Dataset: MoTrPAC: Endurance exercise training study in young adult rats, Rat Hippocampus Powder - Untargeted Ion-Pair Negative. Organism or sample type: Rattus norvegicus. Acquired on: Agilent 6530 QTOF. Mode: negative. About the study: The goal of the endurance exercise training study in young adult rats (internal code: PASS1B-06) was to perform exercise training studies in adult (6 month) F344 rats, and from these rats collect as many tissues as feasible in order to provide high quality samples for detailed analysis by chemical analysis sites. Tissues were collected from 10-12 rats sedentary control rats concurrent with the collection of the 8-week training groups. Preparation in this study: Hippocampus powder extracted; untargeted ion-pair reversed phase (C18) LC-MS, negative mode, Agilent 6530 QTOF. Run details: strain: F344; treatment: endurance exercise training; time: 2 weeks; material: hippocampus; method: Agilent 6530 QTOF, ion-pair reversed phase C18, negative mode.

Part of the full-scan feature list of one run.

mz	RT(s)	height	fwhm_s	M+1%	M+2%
129.060	182	1.5e3	10	-	-
982.995	189	4.4e3	5	-	-
965.999	189	3.7e3	3	17	-
955.972	189	3.3e3	4	-	-
1122.964	189	2.3e3	5	-	-
1035.933	189	2.3e3	5	-	-
1062.017	189	1.8e3	5	-	-
1155.979	189	1.6e3	4	-	-
805.981	189	1.0e3	7	-	-
658.940	190	1.0e3	18	-	-
1051.950	191	2.4e3	10	96	-
422.997	191	1.1e3	25	-	-
234.977	192	1.0e3	15	-	-
534.916	193	1.1e3	28	-	-
558.962	193	1.1e3	10	-	-
434.949	195	1.1e3	15	-	-
456.995	197	1.3e3	18	-	-
598.957	197	1.1e3	18	-	-
576.939	198	1.1e3	8	-	-
529.924	199	1.1e3	30	-	-
556.971	200	1.6e3	32	-	-
117.929	200	1.1e3	22	-	-
217.004	201	2.7e3	13	-	-
216.854	204	2.9e3	19	-	-
199.851	204	1.1e3	21	-	-
498.983	207	1.4e3	8	-	-
102.976	209	1.2e3	8	-	-
118.925	212	1.4e3	10	-	-
492.944	212	1.2e3	6	-	-
141.017	213	1.5e3	3	-	-
522.063	215	1.1e3	6	-	-
436.109	218	1.1e3	25	-	-
227.961	219	4.1e3	17	-	-
202.983	221	1.2e3	18	-	-
617.098	221	1.0e3	13	-	-
100.934	222	3.8e3	19	-	-
98.025	223	1.1e3	21	-	-
165.960	224	1.5e3	18	-	-
347.017	225	1.2e3	7	-	-
315.081	226	4.5e3	26	-	-
128.035	226	3.9e3	9	18	-
181.977	226	1.4e3	19	-	-
293.099	226	1.3e3	10	-	-
267.074	228	1.8e3	18	-	-
243.977	228	1.7e3	13	-	-
478.099	228	1.2e3	21	-	-
184.972	229	3.4e3	18	23	-
349.019	229	2.2e3	17	-	-
346.011	229	1.5e3	22	-	-
185.970	229	1.3e3	13	-	-
133.924	229	1.2e3	16	-	-
535.154	229	1.1e3	15	-	-
516.047	232	1.8e3	11	-	-
351.015	232	1.0e3	20	-	-
678.064	234	1.5e3	26	34	-
337.062	235	1.6e3	27	-	-
353.029	236	1.9e3	19	-	-
500.080	236	1.7e3	11	-	-
706.061	236	1.1e3	12	-	-
515.044	238	2.0e3	16	-	-
718.019	238	1.2e3	10	61	53
522.063	239	1.1e3	12	-	-
907.028	240	1.4e3	4	-	-
700.046	240	1.3e3	17	51	-
537.027	240	1.3e3	8	-	-
538.031	240	1.1e3	5	-	-
1079.941	241	1.5e3	22	-	-
371.001	241	1.3e3	13	-	-
722.029	241	1.2e3	13	74	-
429.136	242	1.8e3	4	-	-
102.976	243	1.2e3	9	-	-
141.018	245	1.2e3	9	-	-
234.977	245	1.2e3	6	-	-
1037.932	246	2.8e3	21	-	-
159.939	246	1.1e3	11	-	-
217.003	247	1.3e3	7	-	-
118.925	247	1.2e3	11	-	-
134.894	247	1.1e3	8	-	-
199.851	250	1.3e3	15	-	-
130.945	250	1.2e3	12	-	-
216.854	251	1.3e3	12	-	-
415.122	254	1.7e3	8	-	-
133.034	255	1.1e3	4	-	-
317.980	256	1.7e3	13	-	-
133.924	256	1.3e3	10	-	-
322.984	257	1.7e3	8	-	-
601.072	257	1.3e3	7	46	-
472.999	257	1.2e3	16	-	-
639.975	257	1.1e3	12	-	-
100.934	258	4.1e3	10	-	-
442.070	258	1.4e3	15	-	-
88.041	258	1.2e3	7	-	-
643.984	258	1.1e3	16	-	-
318.987	259	1.8e3	14	-	-
113.927	259	1.4e3	6	-	-
125.966	260	3.9e3	8	-	-
320.988	260	2.2e3	11	-	-
622.002	260	1.9e3	9	44	-
303.015	260	1.3e3	14	-	-
636.967	260	1.3e3	9	-	-
144.977	260	1.1e3	12	-	-
309.032	260	1.1e3	19	-	-
458.035	262	1.1e3	12	-	-
813.967	262	1.0e3	9	-	-
365.135	267	1.6e3	10	-	-
498.172	269	1.9e3	9	-	-
216.854	275	1.4e3	9	-	-
1038.933	276	1.3e3	31	-	-
130.945	279	2.1e3	49	-	-
199.851	280	1.9e3	7	-	-
337.026	280	1.1e3	9	-	-
634.981	280	1.1e3	9	-	-
234.976	281	1.6e3	15	-	-
351.133	281	1.1e3	8	-	-
442.083	282	1.4e3	7	-	-
605.907	282	1.2e3	7	-	-
509.125	282	1.2e3	7	-	-
164.072	282	1.1e3	11	-	-
118.925	285	2.2e3	19	-	-
422.035	285	1.1e3	10	-	-
159.940	286	1.5e3	30	-	-
404.065	287	1.3e3	14	-	-
141.017	288	1.6e3	23	-	-
620.135	289	1.0e3	9	-	-
201.957	290	1.1e3	21	-	-
634.153	291	1.6e3	15	-	-
976.211	292	1.1e3	9	-	-
605.910	292	1.1e3	40	-	-
652.179	293	1.3e3	10	-	-
627.017	294	1.7e3	16	-	-
383.114	294	1.2e3	8	-	-
645.089	295	2.2e3	12	-	-
603.040	295	1.8e3	14	-	-
660.051	295	1.3e3	10	43	-
428.027	296	4.5e3	14	16	-
569.103	296	3.7e3	15	31	-
975.206	296	2.7e3	9	-	-
997.189	296	1.9e3	9	-	-
601.040	296	1.2e3	18	-	-
660.055	297	1.3e3	13	-	-
683.040	297	1.2e3	7	-	-
703.002	297	1.0e3	14	-	-
134.895	298	1.1e3	19	-	-
429.949	301	1.2e3	30	-	-
447.922	304	1.2e3	28	-	-
480.984	306	1.1e3	17	-	-
425.081	310	1.5e3	9	-	-
474.968	310	1.4e3	22	-	-
504.934	310	1.0e3	22	-	-
365.918	311	1.4e3	54	-	-
531.978	311	1.1e3	27	-	-
435.966	312	1.1e3	27	-	-
467.035	313	1.9e3	15	-	-
216.855	313	1.2e3	10	-	-
623.886	313	1.1e3	23	-	-
545.978	313	1.1e3	10	-	-
543.021	314	1.8e3	12	-	-
891.112	315	3.1e3	8	30	-
102.976	315	2.5e3	57	-	-
913.095	315	1.6e3	7	-	-
933.158	315	1.0e3	8	-	-
544.979	316	3.1e3	11	-	-
557.986	316	1.9e3	13	-	-
625.025	318	1.4e3	11	-	-
291.988	320	1.4e3	16	-	-
455.995	320	1.3e3	4	-	-
217.003	321	1.9e3	29	-	-
529.925	321	1.8e3	40	-	-
1051.946	321	1.7e3	27	-	-
504.938	321	1.5e3	17	-	-
558.992	321	1.1e3	16	-	-
374.993	321	1.0e3	9	-	-
779.121	322	1.2e3	5	-	-
333.059	323	2.6e3	7	-	-
135.030	324	2.4e3	8	-	-
241.012	327	1.9e3	7	-	-
433.037	328	1.7e3	6	-	-
1079.940	328	1.6e3	70	-	-
201.959	328	1.0e3	10	-	-
424.929	331	1.5e3	6	-	-
595.936	332	3.6e3	4	-	-
417.948	332	2.9e3	11	-	-
422.927	332	1.9e3	21	-	-
449.972	332	1.8e3	4	44	-
517.976	332	1.7e3	6	-	-
598.941	332	1.1e3	5	-	-
596.944	333	3.3e3	18	-	-
547.084	333	2.1e3	5	-	-
469.035	333	1.3e3	4	-	-
369.008	333	1.2e3	6	-	-
142.999	334	2.9e3	16	-	-
628.884	334	2.3e3	8	42	-
465.064	334	1.9e3	5	-	-
575.969	334	1.2e3	14	-	-
254.991	334	1.1e3	12	-	-
449.069	335	3.4e3	6	-	-
347.025	335	3.0e3	7	23	-
189.004	335	2.4e3	11	-	-
399.939	335	1.5e3	23	38	-
447.015	335	1.2e3	11	-	-
89.025	335	1.1e3	9	-	-
730.927	335	1.0e3	7	-	-
630.898	337	2.2e3	9	-	-
401.954	337	1.8e3	13	-	-
117.020	337	1.5e3	12	-	-
365.036	337	1.2e3	13	-	-
632.913	338	2.1e3	12	31	-
808.944	338	2.0e3	6	-	-
597.948	338	1.7e3	17	-	-
403.970	338	1.1e3	13	-	-
419.961	338	1.0e3	10	-	-
830.925	339	1.6e3	10	49	-
563.022	339	1.1e3	9	-	-
238.996	340	1.1e3	11	-	-
373.039	341	1.9e3	11	-	-
115.004	341	1.8e3	13	-	-
112.988	341	1.5e3	14	-	-
895.982	341	1.3e3	7	-	-
723.976	342	1.9e3	10	-	-
99.009	342	1.8e3	8	-	-
351.058	342	1.7e3	8	-	-
721.965	342	1.3e3	10	-	-
897.993	342	1.3e3	7	34	-
111.009	342	1.1e3	20	-	-
129.020	343	3.4e3	19	-	-
516.008	343	1.5e3	10	47	-
828.918	343	1.3e3	13	-	-
462.033	343	1.2e3	9	-	-
471.105	343	1.2e3	11	-	-
645.123	344	2.5e3	10	21	-
647.137	344	2.3e3	9	44	-
738.202	344	2.1e3	7	40	-
690.024	344	1.2e3	8	-	-
794.958	344	1.2e3	12	42	-
1109.305	344	1.1e3	6	66	-
815.042	344	1.1e3	6	-	-
347.028	346	1.2e3	10	-	-
607.965	347	1.1e3	8	-	-
371.023	347	1.0e3	9	-	-
628.881	348	1.8e3	5	-	-
367.051	349	1.9e3	8	-	-
147.030	351	4.0e3	9	-	-
57.036	351	1.0e3	7	-	-
87.009	352	2.8e3	9	-	-
522.107	352	2.3e3	4	-	-
535.027	352	1.9e3	4	-	-
540.116	352	1.1e3	4	-	-
209.030	353	4.3e3	7	-	-
1023.977	353	3.2e3	12	27	-
59.015	353	2.3e3	4	-	-
310.202	353	2.2e3	4	-	-
484.131	353	1.7e3	4	-	-
966.001	353	1.0e3	15	-	-
102.976	354	3.9e3	4	-	-
429.058	354	3.6e3	5	-	-
576.130	354	2.2e3	4	-	-
1135.333	354	2.2e3	9	37	-
437.070	354	1.3e3	4	-	-
455.081	354	1.1e3	4	-	-
526.034	355	1.9e3	3	-	-
383.047	355	1.7e3	10	-	-
1112.025	355	1.1e3	5	-	-
298.024	356	4.1e3	6	-	-
800.002	356	3.4e3	3	-	-
444.820	356	1.9e3	4	-	-
504.052	356	1.8e3	4	-	-
835.932	356	1.4e3	3	-	-
625.013	356	1.4e3	7	-	-
1017.969	356	1.4e3	9	-	-
897.979	356	1.3e3	9	-	-
759.725	356	1.3e3	6	-	-
662.757	356	1.1e3	3	-	-
722.989	357	4.6e3	5	21	-
541.789	357	4.6e3	5	23	-
888.632	357	3.5e3	4	-	-
443.812	357	2.4e3	5	-	-
820.965	357	2.3e3	5	23	-
790.653	357	1.9e3	5	-	-
737.741	357	1.9e3	4	-	-
602.030	357	1.7e3	4	-	-
590.130	357	1.4e3	7	-	-
684.830	358	2.7e3	4	-	-
196.951	358	2.2e3	4	-	-
414.860	358	2.1e3	4	-	-
512.836	358	2.0e3	5	-	-
642.774	358	1.4e3	5	-	-
610.811	358	1.2e3	4	-	-
510.859	359	3.0e3	7	-	-
716.138	359	2.8e3	5	-	-
608.835	359	1.4e3	6	-	-
706.815	359	1.1e3	4	-	-
828.748	359	1.1e3	6	-	-
294.929	359	1.0e3	5	-	-
618.161	360	4.2e3	5	25	-
314.905	360	3.8e3	9	-	-
388.065	360	2.4e3	6	-	-
590.093	360	1.8e3	4	-	-
940.717	360	1.1e3	7	-	-
428.847	361	3.2e3	11	-	-
728.795	361	2.6e3	6	-	-
836.097	361	1.6e3	5	-	-
842.736	362	4.6e3	8	-	-
216.929	362	1.9e3	10	-	-
646.784	363	3.8e3	9	-	-
434.864	363	2.5e3	10	-	-
858.705	363	1.3e3	10	-	-
762.733	363	1.0e3	11	-	-
532.842	364	4.6e3	10	-	-
611.145	364	1.5e3	21	-	-
962.693	364	1.4e3	8	-	-
956.678	364	1.2e3	9	-	-
548.808	364	1.2e3	10	-	-
336.888	364	1.0e3	11	-	-
864.719	365	2.2e3	9	-	-
124.992	365	2.0e3	8	-	-
848.752	365	1.4e3	9	-	-
136.892	366	4.5e3	16	-	-
553.139	366	1.3e3	8	-	-
750.776	367	2.2e3	9	-	-
652.799	367	1.8e3	9	-	-
766.740	367	1.2e3	9	-	-
155.866	368	1.3e3	11	-	-
957.970	370	4.3e3	21	-	-
135.895	370	2.1e3	15	-	-
458.009	370	1.0e3	11	-	-
792.869	371	1.2e3	4	-	-
856.947	372	3.2e3	7	24	-
956.975	372	2.6e3	21	-	-
596.917	372	2.5e3	5	-	-
476.959	372	2.5e3	8	-	-
694.894	372	2.4e3	6	-	-
814.852	372	2.2e3	5	-	-
574.935	372	2.0e3	6	-	-
378.981	372	1.7e3	8	-	-
976.906	372	1.6e3	7	-	-
970.888	372	1.6e3	5	-	-
808.836	372	1.3e3	6	-	-
688.874	372	1.3e3	5	-	-
906.813	372	1.2e3	6	-	-
912.834	372	1.2e3	6	-	-
1090.848	372	1.1e3	6	-	-
758.970	373	3.0e3	9	16	-
736.987	373	2.6e3	13	-	-
357.000	373	2.1e3	7	-	-
850.928	373	1.8e3	4	-	-
752.952	373	1.7e3	13	-	-
899.040	373	1.6e3	13	-	-
878.928	373	1.5e3	7	-	-
456.010	373	1.2e3	16	-	-
716.877	373	1.1e3	7	-	-
921.022	374	3.1e3	13	-	-
1018.999	374	2.0e3	12	40	-
132.900	374	1.6e3	14	-	-
1012.982	374	1.4e3	11	46	-
1040.980	374	1.3e3	12	-	-
872.912	374	1.3e3	14	-	-
823.046	374	1.2e3	11	-	-
1132.942	374	1.1e3	12	42	-
774.935	374	1.1e3	14	-	-
1061.093	375	4.1e3	10	38	14
541.034	375	3.8e3	14	18	-
779.082	375	2.8e3	6	22	-
1083.075	375	1.6e3	10	37	-
1181.051	375	1.5e3	6	51	-
660.992	375	1.3e3	15	-	-
958.973	375	1.2e3	24	-	-
654.977	375	1.1e3	13	-	-
1034.964	376	1.5e3	11	-	-
153.869	376	1.4e3	15	-	-
915.007	376	1.4e3	11	25	-
817.033	376	1.1e3	7	-	-
358.948	379	1.0e3	11	-	-
243.967	383	2.0e3	11	-	-
243.969	384	2.0e3	8	-	-
1011.031	388	3.5e3	14	30	-
425.065	391	1.1e3	10	-	-
307.035	391	1.0e3	10	-	-
419.048	392	2.9e3	9	-	-
549.062	393	3.5e3	9	22	19
406.317	393	2.4e3	7	28	-
389.038	393	1.2e3	9	-	-
531.062	393	1.1e3	10	-	-
89.025	394	4.8e3	13	-	-
579.073	394	3.8e3	7	-	-
801.064	394	3.0e3	7	-	-
489.043	394	2.7e3	10	-	-
371.037	394	2.4e3	9	-	-
669.019	394	1.5e3	10	-	-
477.031	394	1.2e3	12	-	-
525.072	395	3.8e3	8	-	-
483.049	395	3.1e3	6	19	-
358.947	395	2.2e3	10	-	-
639.011	395	2.2e3	9	-	-
921.018	395	1.5e3	8	-	-
289.034	395	1.5e3	10	-	-
426.995	395	1.2e3	6	-	-
861.082	395	1.1e3	8	-	-
807.087	395	1.1e3	7	-	-
653.051	395	1.1e3	6	-	-
823.044	396	2.0e3	7	-	-
